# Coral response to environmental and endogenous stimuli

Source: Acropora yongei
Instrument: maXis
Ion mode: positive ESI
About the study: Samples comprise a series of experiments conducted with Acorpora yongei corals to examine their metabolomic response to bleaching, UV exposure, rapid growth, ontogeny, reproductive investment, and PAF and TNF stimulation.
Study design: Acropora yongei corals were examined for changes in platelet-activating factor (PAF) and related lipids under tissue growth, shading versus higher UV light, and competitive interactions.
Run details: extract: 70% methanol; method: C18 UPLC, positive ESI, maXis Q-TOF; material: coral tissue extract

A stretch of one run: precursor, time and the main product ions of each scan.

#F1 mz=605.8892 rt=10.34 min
<pre>
200.951 100.0
226.951 62.9
265.960 28.2
336.928 22.6
227.949 14.2
603.409 12.6
404.917 12.0
268.940 11.5
362.920 10.2
437.173 9.3
</pre>

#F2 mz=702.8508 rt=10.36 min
<pre>
226.950 100.0
158.962 31.2
294.937 26.9
362.927 18.4
430.914 9.3
228.961 7.8
200.957 5.7
227.954 5.5
498.906 5.2
479.879 4.5
</pre>

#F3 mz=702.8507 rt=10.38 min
<pre>
226.950 100.0
362.926 28.4
294.941 20.2
158.963 18.0
227.950 10.1
295.954 9.5
430.907 7.4
145.961 4.5
393.278 4.4
227.108 4.2
</pre>

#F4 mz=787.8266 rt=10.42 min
<pre>
226.953 100.0
378.914 43.1
336.927 31.6
379.920 30.3
498.898 29.7
394.316 27.2
514.877 26.6
362.919 25.0
447.902 23.1
210.898 22.2
</pre>

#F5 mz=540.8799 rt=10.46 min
<pre>
200.951 100.0
226.949 32.7
527.401 12.7
198.960 12.5
275.111 12.0
307.119 11.8
242.924 11.2
268.937 10.6
507.326 10.6
197.978 10.4
</pre>

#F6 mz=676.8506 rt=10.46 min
<pre>
336.931 100.0
226.949 51.0
404.915 45.8
472.905 38.9
362.930 22.4
200.950 19.7
430.909 18.8
158.965 17.0
540.881 16.1
634.901 15.7
</pre>

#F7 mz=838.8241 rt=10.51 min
<pre>
430.914 100.0
362.926 63.9
226.950 61.7
498.899 26.9
566.891 22.1
294.941 19.1
158.965 12.9
352.889 8.8
363.926 8.4
150.973 7.7
</pre>

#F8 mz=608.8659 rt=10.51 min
<pre>
200.951 100.0
226.949 43.8
336.932 29.2
265.964 21.3
430.922 13.0
605.413 12.2
401.937 12.0
129.987 11.4
158.964 11.4
218.938 11.2
</pre>

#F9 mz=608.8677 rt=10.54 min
<pre>
200.951 100.0
226.950 50.7
265.956 35.7
266.970 25.4
158.961 23.7
336.925 21.7
135.003 20.8
197.973 17.4
132.987 13.8
201.949 13.5
</pre>

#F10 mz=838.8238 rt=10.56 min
<pre>
226.952 100.0
430.916 92.5
362.927 70.4
498.901 30.3
431.912 24.8
566.883 23.1
294.938 17.3
158.964 15.9
567.898 13.5
363.919 12.7
</pre>

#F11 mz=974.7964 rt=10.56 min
<pre>
430.913 100.0
226.949 71.8
498.897 63.8
634.887 51.1
566.889 40.6
568.890 22.4
469.916 20.7
537.915 19.4
702.856 18.0
294.944 16.2
</pre>

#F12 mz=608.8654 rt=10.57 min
<pre>
200.951 100.0
226.949 75.0
265.962 40.9
266.970 23.2
336.933 21.1
193.081 18.7
201.955 16.6
243.949 15.8
358.117 14.8
158.966 14.5
</pre>

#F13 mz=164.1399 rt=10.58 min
<pre>
135.104 100.0
134.097 76.0
149.117 35.3
120.081 33.7
136.107 28.2
150.124 15.0
147.107 9.2
121.089 8.0
122.094 7.7
146.094 7.2
</pre>

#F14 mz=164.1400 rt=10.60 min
<pre>
135.104 100.0
134.095 62.0
149.120 28.5
148.113 25.7
121.086 22.5
164.142 14.1
162.122 12.8
150.087 10.8
135.081 9.5
136.108 8.8
</pre>

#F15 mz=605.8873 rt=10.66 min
<pre>
200.953 100.0
226.949 72.8
265.959 51.6
129.990 25.9
158.966 19.1
569.374 18.1
362.924 17.0
365.008 16.5
201.963 14.9
228.953 14.9
</pre>

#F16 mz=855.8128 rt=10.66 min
<pre>
226.952 100.0
447.907 65.7
362.928 32.7
311.930 30.8
158.970 26.0
430.914 24.4
303.077 22.8
702.851 22.4
514.901 21.2
446.911 20.5
</pre>

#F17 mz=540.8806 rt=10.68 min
<pre>
200.950 100.0
129.989 29.8
135.003 18.9
139.011 15.0
277.079 14.5
163.104 14.2
158.965 13.9
273.214 13.4
337.166 12.8
226.949 12.5
</pre>

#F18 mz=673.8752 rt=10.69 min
<pre>
265.965 100.0
158.966 62.7
200.953 59.7
336.931 54.9
226.950 48.5
401.930 25.1
107.966 24.7
266.960 21.0
386.247 19.3
291.235 19.0
</pre>

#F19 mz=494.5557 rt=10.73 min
<pre>
158.964 100.0
226.952 41.5
270.315 34.7
350.355 33.5
454.358 30.7
250.971 29.6
357.179 28.4
216.920 26.7
218.920 26.7
226.976 26.1
</pre>

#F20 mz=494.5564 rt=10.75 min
<pre>
226.950 100.0
270.321 76.9
158.966 64.1
492.299 55.6
216.923 44.4
357.138 44.4
253.107 42.7
481.673 41.9
109.029 40.2
190.924 39.3
</pre>

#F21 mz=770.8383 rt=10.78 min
<pre>
226.951 100.0
362.927 48.8
430.915 35.4
294.937 30.2
498.897 22.4
158.965 15.8
431.927 9.5
200.950 8.0
432.917 7.9
261.087 7.7
</pre>

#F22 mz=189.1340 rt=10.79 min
<pre>
134.097 100.0
149.119 67.2
133.099 21.9
135.097 20.0
173.105 19.7
148.110 19.4
172.110 17.8
173.125 17.5
174.111 16.1
100.961 15.6
</pre>

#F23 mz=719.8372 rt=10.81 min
<pre>
226.950 100.0
158.962 50.8
243.939 45.9
310.918 39.0
336.925 35.7
379.914 35.4
311.925 30.2
265.961 26.2
498.883 24.9
373.343 23.6
</pre>

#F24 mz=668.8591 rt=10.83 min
<pre>
226.950 100.0
265.966 31.3
634.867 31.3
404.896 28.1
430.911 24.3
129.986 16.9
363.923 16.9
158.966 16.6
160.966 16.1
336.929 16.1
</pre>

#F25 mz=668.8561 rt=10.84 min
<pre>
226.950 100.0
430.920 32.8
362.928 29.5
566.883 20.4
265.966 18.9
158.970 17.1
200.960 14.0
311.308 14.0
366.263 14.0
465.221 13.7
</pre>

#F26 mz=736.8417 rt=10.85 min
<pre>
226.951 100.0
362.931 38.4
430.910 29.2
158.964 27.7
634.882 23.5
702.876 18.8
145.969 16.8
227.087 15.3
460.885 14.6
432.920 14.1
</pre>

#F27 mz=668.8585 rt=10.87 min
<pre>
226.953 100.0
430.913 41.0
498.908 27.1
362.930 22.6
566.912 18.1
322.067 10.6
259.925 10.3
158.961 9.6
243.934 9.5
294.931 9.3
</pre>

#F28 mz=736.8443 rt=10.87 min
<pre>
226.954 100.0
362.925 96.9
634.877 63.3
566.893 51.0
242.912 45.9
430.914 42.5
158.963 38.4
498.903 36.4
396.891 26.5
295.944 23.5
</pre>

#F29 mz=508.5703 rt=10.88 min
<pre>
226.952 100.0
200.952 91.1
264.964 85.1
161.042 80.6
243.940 77.6
478.273 76.2
317.150 71.7
158.964 68.7
163.071 67.2
320.854 62.7
</pre>

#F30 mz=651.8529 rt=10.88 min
<pre>
226.950 100.0
447.900 36.0
379.921 28.0
362.924 25.4
243.939 23.2
242.931 19.9
310.978 19.3
334.281 18.7
567.879 18.3
294.937 18.0
</pre>

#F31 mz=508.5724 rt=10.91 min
<pre>
295.170 100.0
129.993 93.4
158.960 88.2
375.152 81.6
226.949 80.3
505.306 80.3
221.143 73.7
236.987 67.1
193.119 64.5
270.319 64.5
</pre>

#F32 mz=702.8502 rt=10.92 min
<pre>
226.951 100.0
362.927 37.3
158.962 17.8
294.937 17.6
430.915 17.3
295.955 5.6
498.913 4.8
498.883 3.7
502.877 3.4
700.592 3.2
</pre>

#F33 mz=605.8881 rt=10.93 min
<pre>
200.950 100.0
265.963 61.4
226.948 50.0
268.937 28.2
336.922 27.2
129.984 19.3
197.088 19.3
298.919 17.7
375.893 17.4
333.306 16.8
</pre>

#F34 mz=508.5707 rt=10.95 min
<pre>
200.949 100.0
202.102 82.1
239.966 82.1
146.125 73.1
226.947 68.0
371.171 66.7
437.849 60.3
218.930 59.0
158.963 56.4
146.983 52.6
</pre>

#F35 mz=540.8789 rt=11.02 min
<pre>
200.953 100.0
158.966 52.7
226.953 36.0
129.989 29.8
268.996 17.5
201.952 13.8
197.978 13.6
390.132 13.6
227.951 13.3
265.969 13.3
</pre>

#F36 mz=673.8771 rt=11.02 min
<pre>
200.951 100.0
226.949 76.6
336.922 42.6
404.922 35.3
265.965 33.7
158.964 32.1
294.941 25.3
362.921 24.5
515.892 19.9
642.413 19.4
</pre>

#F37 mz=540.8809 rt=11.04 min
<pre>
200.953 100.0
158.966 35.6
197.976 27.4
226.950 23.5
129.986 18.2
162.939 17.7
265.960 16.8
285.102 16.2
159.967 15.4
268.953 15.4
</pre>

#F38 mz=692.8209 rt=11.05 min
<pre>
226.950 100.0
158.964 37.0
336.925 28.1
352.893 26.8
228.965 23.3
472.910 22.5
540.880 19.3
216.919 18.5
159.973 16.9
164.069 16.1
</pre>

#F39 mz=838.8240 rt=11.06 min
<pre>
430.911 100.0
362.924 72.1
226.951 68.7
498.899 27.6
158.964 20.1
566.888 20.0
294.941 18.7
364.927 11.1
228.953 10.7
243.936 9.1
</pre>

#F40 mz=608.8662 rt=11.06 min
<pre>
336.927 100.0
226.950 56.3
200.952 56.0
404.915 48.4
265.958 41.8
362.923 35.4
270.978 29.7
583.882 23.7
498.915 22.5
379.925 21.8
</pre>

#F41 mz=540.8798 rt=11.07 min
<pre>
200.952 100.0
158.959 21.5
188.973 14.1
135.001 13.8
132.986 13.1
226.950 13.1
134.021 12.4
374.932 12.2
270.974 11.9
461.837 11.9
</pre>

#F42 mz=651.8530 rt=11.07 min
<pre>
226.950 100.0
158.962 24.5
242.928 18.9
336.928 17.8
430.910 16.8
649.595 14.5
106.953 14.3
245.945 13.3
472.912 13.1
401.941 12.9
</pre>

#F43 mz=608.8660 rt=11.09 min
<pre>
200.951 100.0
226.949 54.8
268.944 40.6
129.987 32.6
265.961 20.0
271.029 17.4
387.271 17.4
298.912 17.1
270.972 16.9
310.937 16.9
</pre>

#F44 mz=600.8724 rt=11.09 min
<pre>
226.948 100.0
362.925 54.7
294.938 35.4
430.908 33.4
158.966 30.0
227.951 28.8
498.901 25.7
394.879 16.4
363.925 15.8
465.214 15.8
</pre>

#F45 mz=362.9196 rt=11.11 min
<pre>
158.963 100.0
90.975 38.9
226.948 33.3
232.058 24.9
230.058 24.4
360.361 16.7
242.046 14.2
240.057 14.0
104.966 13.0
258.013 13.0
</pre>

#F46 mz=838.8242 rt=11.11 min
<pre>
430.911 100.0
362.925 72.9
226.950 66.9
498.903 18.6
294.938 16.2
566.898 13.2
265.966 9.7
158.964 9.6
634.874 9.6
363.931 7.4
</pre>

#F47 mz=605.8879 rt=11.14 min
<pre>
200.953 100.0
226.952 37.0
158.963 34.4
129.986 21.1
265.961 17.0
336.929 16.7
271.158 12.2
135.002 11.9
300.888 11.9
363.174 11.1
</pre>

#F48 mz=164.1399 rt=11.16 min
<pre>
135.104 100.0
134.096 89.5
120.082 44.7
149.119 32.6
136.108 23.1
121.087 22.9
148.112 18.2
133.072 14.6
146.098 9.2
108.084 8.6
</pre>

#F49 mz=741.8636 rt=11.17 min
<pre>
336.925 100.0
226.950 70.3
265.959 65.2
362.927 39.9
472.898 32.9
200.949 28.8
266.959 28.5
404.911 24.7
469.953 23.1
158.967 22.5
</pre>

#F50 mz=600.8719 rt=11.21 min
<pre>
226.952 100.0
362.924 71.9
430.911 52.5
158.962 39.4
227.956 32.8
284.083 17.3
393.887 16.0
303.160 15.0
396.891 14.7
498.893 14.4
</pre>

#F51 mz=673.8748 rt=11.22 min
<pre>
200.952 100.0
226.951 82.9
265.963 52.9
336.924 39.1
404.914 38.0
158.964 29.2
625.055 17.4
106.949 16.9
243.937 16.6
264.838 16.6
</pre>

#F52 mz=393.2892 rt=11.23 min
<pre>
391.304 100.0
325.074 97.1
149.024 95.6
379.161 83.8
123.941 73.5
226.952 61.8
123.083 58.8
383.065 57.4
390.832 45.6
277.181 36.8
</pre>

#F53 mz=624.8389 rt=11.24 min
<pre>
226.951 100.0
216.926 46.2
218.913 29.0
200.953 27.2
336.923 19.0
118.969 18.4
216.949 17.5
265.967 17.5
129.987 17.2
282.950 17.2
</pre>

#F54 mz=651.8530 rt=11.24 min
<pre>
226.950 100.0
158.960 27.0
243.937 27.0
200.950 21.0
311.926 18.8
401.926 17.6
293.150 15.7
335.184 15.7
353.088 15.2
239.959 14.2
</pre>

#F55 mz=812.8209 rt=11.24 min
<pre>
226.951 100.0
540.889 80.1
430.913 55.2
472.900 51.5
362.919 48.8
608.882 48.2
158.964 47.2
469.926 42.9
150.124 36.5
566.879 33.7
</pre>

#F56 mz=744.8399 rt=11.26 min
<pre>
336.927 100.0
404.914 58.2
226.950 57.9
472.903 53.1
469.926 39.8
362.924 37.7
265.961 36.5
540.891 35.6
200.949 27.6
401.933 24.3
</pre>

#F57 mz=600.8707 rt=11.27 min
<pre>
226.949 100.0
430.912 65.9
362.926 47.8
158.961 31.2
227.955 30.3
498.905 24.8
294.939 24.5
567.899 19.5
98.970 16.0
395.034 15.2
</pre>

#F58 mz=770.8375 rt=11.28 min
<pre>
226.951 100.0
362.927 53.4
430.913 34.1
158.966 16.1
498.904 8.0
294.937 7.8
566.885 6.6
228.953 6.2
364.939 5.7
401.934 5.5
</pre>

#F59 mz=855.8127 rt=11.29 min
<pre>
226.950 100.0
362.930 37.4
158.962 36.0
515.885 33.7
447.906 31.8
854.189 26.4
379.918 26.0
430.916 22.0
744.856 19.5
566.905 18.2
</pre>

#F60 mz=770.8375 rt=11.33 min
<pre>
226.952 100.0
362.929 79.7
430.915 50.3
294.938 23.6
634.847 10.5
158.965 10.4
626.839 8.1
364.923 8.0
566.886 7.8
431.912 7.8
</pre>

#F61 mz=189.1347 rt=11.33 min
<pre>
149.122 100.0
134.098 84.6
148.112 29.4
175.127 16.3
174.096 15.4
160.109 15.1
135.105 14.2
117.065 11.9
150.127 10.8
187.121 10.8
</pre>

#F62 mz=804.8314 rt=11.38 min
<pre>
226.949 100.0
430.914 57.5
634.884 40.4
158.960 21.4
566.894 20.9
362.928 19.8
498.896 19.5
637.981 18.2
431.917 16.8
556.877 16.8
</pre>

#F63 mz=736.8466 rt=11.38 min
<pre>
226.951 100.0
430.916 66.7
498.904 38.2
702.873 32.3
634.863 30.7
566.889 26.5
402.268 25.2
294.934 24.8
362.927 24.5
431.914 24.2
</pre>

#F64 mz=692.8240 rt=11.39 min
<pre>
226.946 100.0
200.949 49.5
216.921 48.6
352.896 44.0
362.926 30.3
242.918 24.8
265.972 24.5
416.957 21.4
197.975 20.5
472.913 18.7
</pre>

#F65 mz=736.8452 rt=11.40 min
<pre>
226.951 100.0
362.925 77.0
430.912 62.6
498.897 42.0
566.893 39.3
158.966 31.6
702.873 24.8
378.905 24.2
667.069 20.3
129.986 19.9
</pre>

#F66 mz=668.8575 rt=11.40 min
<pre>
226.950 100.0
362.926 80.8
430.917 48.4
158.965 27.0
634.876 23.1
294.940 22.9
566.893 20.9
265.962 17.3
500.936 17.3
378.911 15.1
</pre>

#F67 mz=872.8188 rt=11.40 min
<pre>
226.949 100.0
430.911 36.3
158.965 25.0
566.896 24.1
228.956 20.9
294.931 19.5
582.882 18.3
790.577 17.7
599.849 17.4
568.898 17.2
</pre>

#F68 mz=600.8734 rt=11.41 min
<pre>
226.950 100.0
362.921 38.7
430.911 37.6
158.964 21.9
200.958 18.2
294.936 16.3
498.890 9.8
302.965 9.0
307.946 8.9
598.279 8.9
</pre>

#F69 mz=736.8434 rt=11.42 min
<pre>
226.952 100.0
362.927 46.9
430.915 45.4
566.889 37.2
702.882 31.3
703.864 25.4
364.933 20.1
394.299 18.6
354.912 17.1
159.967 16.8
</pre>

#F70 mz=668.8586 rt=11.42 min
<pre>
362.923 100.0
226.952 91.3
158.965 63.8
430.913 51.0
498.901 28.4
566.887 27.5
294.937 26.7
634.870 24.9
567.909 23.8
666.676 19.1
</pre>

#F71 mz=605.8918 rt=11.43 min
<pre>
265.964 100.0
200.951 95.5
197.974 54.6
226.950 41.2
129.987 30.4
158.964 27.8
379.922 21.5
360.124 18.5
294.925 16.4
471.098 15.5
</pre>

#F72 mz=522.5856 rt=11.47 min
<pre>
158.966 100.0
366.916 63.6
309.192 50.5
435.255 50.5
518.351 48.5
230.924 46.5
410.228 46.5
520.571 46.5
291.120 45.5
464.268 43.4
</pre>

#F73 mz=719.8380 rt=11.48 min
<pre>
226.952 100.0
362.920 32.3
158.965 31.8
430.918 29.0
242.922 21.7
200.954 18.9
379.917 17.3
371.190 16.6
311.003 15.9
222.971 15.2
</pre>

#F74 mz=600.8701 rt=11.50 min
<pre>
226.950 100.0
200.954 28.0
158.966 23.3
430.904 22.8
294.939 16.0
258.931 15.7
364.950 15.4
363.917 15.2
431.909 15.2
176.972 14.4
</pre>

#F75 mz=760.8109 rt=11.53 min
<pre>
226.947 100.0
158.966 50.1
362.928 44.9
294.936 42.6
352.897 39.4
200.944 36.1
472.910 35.7
488.865 31.5
216.922 30.2
353.911 24.9
</pre>

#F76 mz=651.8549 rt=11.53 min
<pre>
226.952 100.0
158.962 60.5
243.941 49.6
242.925 44.1
362.932 23.8
336.926 20.7
129.990 19.0
292.959 16.7
469.921 16.2
194.091 14.6
</pre>

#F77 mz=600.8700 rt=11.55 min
<pre>
226.951 100.0
430.913 41.1
362.930 35.1
498.894 26.6
265.963 20.3
394.878 16.6
158.965 16.0
568.880 16.0
294.938 14.1
462.982 12.2
</pre>

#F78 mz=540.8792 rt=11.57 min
<pre>
200.952 100.0
158.966 57.2
539.323 24.0
271.978 23.6
90.977 23.3
226.950 22.3
223.122 21.2
366.203 20.5
174.950 19.9
395.172 19.9
</pre>

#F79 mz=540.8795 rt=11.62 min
<pre>
200.950 100.0
129.991 36.5
226.951 28.2
135.006 27.7
141.905 21.5
198.970 16.1
337.029 15.8
157.096 15.5
221.975 15.5
189.066 14.1
</pre>

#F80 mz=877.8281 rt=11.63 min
<pre>
226.949 100.0
430.913 58.3
472.904 45.4
265.959 41.0
404.909 41.0
362.928 37.9
401.934 37.2
158.960 36.5
469.924 29.3
537.908 23.2
</pre>

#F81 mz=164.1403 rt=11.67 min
<pre>
135.104 100.0
134.097 82.0
148.112 26.6
149.119 22.1
120.082 19.0
136.109 18.8
106.066 15.3
115.058 13.3
107.072 10.5
122.095 9.3
</pre>

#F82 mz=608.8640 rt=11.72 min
<pre>
200.951 100.0
336.923 94.2
401.936 27.2
226.948 23.8
265.960 23.6
404.917 22.8
378.905 14.4
362.923 12.5
606.232 10.3
531.155 10.1
</pre>

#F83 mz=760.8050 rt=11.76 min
<pre>
226.949 100.0
352.898 65.1
158.961 48.3
200.951 40.7
354.903 30.0
336.922 27.8
284.912 26.9
420.879 26.6
404.935 22.9
294.937 22.6
</pre>

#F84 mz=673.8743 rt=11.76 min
<pre>
226.951 100.0
265.960 56.7
200.953 54.0
336.927 51.2
158.964 42.3
404.917 24.2
362.923 22.4
456.886 21.2
266.974 19.3
337.026 16.3
</pre>

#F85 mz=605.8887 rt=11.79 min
<pre>
200.951 100.0
226.951 45.1
265.961 40.7
129.984 37.1
243.938 18.4
363.170 17.9
197.970 17.1
338.973 15.2
268.940 13.9
267.116 13.3
</pre>

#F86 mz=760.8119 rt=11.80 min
<pre>
226.953 100.0
352.898 44.7
430.921 41.6
540.886 24.6
294.936 22.1
352.998 19.5
687.423 18.9
547.353 18.3
393.287 16.3
207.092 16.0
</pre>

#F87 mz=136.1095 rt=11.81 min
<pre>
121.088 100.0
120.081 55.7
136.112 38.5
134.096 21.3
106.065 20.5
122.094 16.7
115.051 7.8
105.072 6.3
91.053 6.3
107.075 5.9
</pre>

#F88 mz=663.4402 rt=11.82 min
<pre>
551.328 100.0
607.387 93.2
226.948 50.3
495.266 38.6
552.326 33.3
496.269 32.4
352.891 25.3
663.447 22.5
242.916 22.2
107.968 19.8
</pre>

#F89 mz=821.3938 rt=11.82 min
<pre>
685.432 100.0
686.436 47.8
226.953 34.3
566.888 16.6
687.441 15.4
673.880 15.2
686.300 10.2
686.491 9.6
336.922 9.4
703.417 9.4
</pre>

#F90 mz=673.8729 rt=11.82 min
<pre>
200.949 100.0
226.948 96.7
265.958 92.1
336.927 52.9
158.961 28.4
129.988 27.4
402.935 22.2
294.939 21.2
536.294 20.6
362.924 20.3
</pre>

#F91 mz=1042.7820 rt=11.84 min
<pre>
226.950 100.0
634.866 84.7
430.911 79.2
702.861 63.4
498.899 34.0
566.885 30.2
770.850 25.7
294.939 24.5
685.433 23.1
281.932 19.6
</pre>

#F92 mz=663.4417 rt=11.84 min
<pre>
607.388 100.0
551.319 70.5
495.268 62.4
552.336 36.3
420.889 35.6
609.387 31.2
362.922 26.8
158.963 26.1
175.031 24.4
608.392 24.4
</pre>

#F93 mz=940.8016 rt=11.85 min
<pre>
226.950 100.0
430.916 39.7
702.863 26.3
277.173 18.2
802.996 16.4
838.851 16.1
362.931 15.6
363.933 15.6
665.856 15.6
634.892 14.7
</pre>

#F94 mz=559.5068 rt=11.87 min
<pre>
226.950 100.0
158.959 63.8
277.931 38.8
273.174 37.5
314.886 37.5
346.263 37.5
158.988 36.9
216.920 35.6
299.195 33.8
228.956 32.5
</pre>

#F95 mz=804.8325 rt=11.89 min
<pre>
226.949 100.0
430.913 76.6
362.927 56.4
770.821 23.7
566.877 23.0
499.912 20.9
499.943 20.3
651.860 18.7
514.911 16.2
567.905 16.2
</pre>

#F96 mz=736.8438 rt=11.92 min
<pre>
226.949 100.0
430.910 60.9
362.926 47.5
158.961 37.9
634.889 27.1
498.910 25.7
702.854 22.7
566.888 21.0
395.156 17.2
265.966 16.9
</pre>

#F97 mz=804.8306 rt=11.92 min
<pre>
226.950 100.0
362.923 39.0
702.845 21.5
498.899 20.9
430.912 18.8
634.881 18.8
158.962 17.5
328.950 17.0
228.949 13.8
568.045 13.4
</pre>

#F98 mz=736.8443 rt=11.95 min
<pre>
226.953 100.0
430.916 38.2
362.927 35.0
158.964 32.6
498.904 25.5
431.919 24.7
294.935 23.8
566.892 17.4
634.883 17.0
702.868 14.6
</pre>

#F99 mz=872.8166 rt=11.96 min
<pre>
226.951 100.0
430.914 86.5
362.927 72.2
838.840 35.3
294.936 33.5
158.967 26.9
566.897 26.4
598.875 25.8
634.857 24.1
702.859 23.8
</pre>

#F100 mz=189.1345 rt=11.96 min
<pre>
134.097 100.0
149.120 30.2
150.125 15.7
135.105 15.5
148.112 13.5
132.955 11.5
174.123 11.3
120.081 10.8
173.105 10.6
159.102 9.3
</pre>
